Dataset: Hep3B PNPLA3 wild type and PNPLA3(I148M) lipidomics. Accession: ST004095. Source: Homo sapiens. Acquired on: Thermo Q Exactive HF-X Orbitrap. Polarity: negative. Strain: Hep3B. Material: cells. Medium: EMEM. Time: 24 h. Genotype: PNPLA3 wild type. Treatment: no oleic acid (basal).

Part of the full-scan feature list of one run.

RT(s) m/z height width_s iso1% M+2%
1105 839.6186 7.1e4 67 - -
1105 1579.9049 7.1e4 11 91 50
1106 1471.9614 2.6e5 16 92 -
1107 887.7228 2.5e5 24 - -
1107 1039.7949 9.6e4 9 67 30
1107 1493.9445 4.5e4 15 105 -
1108 1383.9323 1.5e5 10 86 42
1108 818.7247 5.3e4 6 48 -
1108 713.5377 5.2e4 65 - -
1108 248.8855 3.8e4 14 - -
1109 537.5252 2.6e5 105 - -
1109 713.6198 9.6e4 27 - -
1109 581.5279 8.6e4 88 - -
1109 249.0312 6.2e4 26 - -
1109 727.6475 6.6e4 26 - -
1109 820.7405 6.4e4 6 59 -
1109 1605.9202 5.1e4 9 85 -
1109 677.6817 3.7e4 11 - -
1110 1469.9449 2.2e5 9 72 -
1110 723.4780 7.0e4 9 92 -
1110 1537.9322 6.9e4 9 92 47
1111 248.8885 5.3e4 32 - -
1111 848.6749 5.1e4 28 - -
1113 1409.9499 2.9e5 9 84 38
1114 748.6457 3.0e5 5 59 19
1114 888.7260 1.5e5 21 34 -
1114 1345.9167 1.1e5 12 84 36
1114 234.9292 8.4e4 138 - -
1114 670.6280 5.3e4 4 - -
1114 1431.9307 5.1e4 9 90 83
1114 248.9481 4.0e4 13 - -
1115 849.6782 3.8e4 25 - -
1116 916.7020 1.1e5 39 - -
1116 249.0354 4.5e4 11 - -
1117 712.6380 1.7e5 5 25 -
1117 1393.9144 1.3e5 10 68 -
1117 890.6864 1.3e5 24 - -
1117 742.6317 7.1e4 84 - -
1117 214.3757 6.5e4 27 - -
1117 685.4647 5.0e4 6 - -
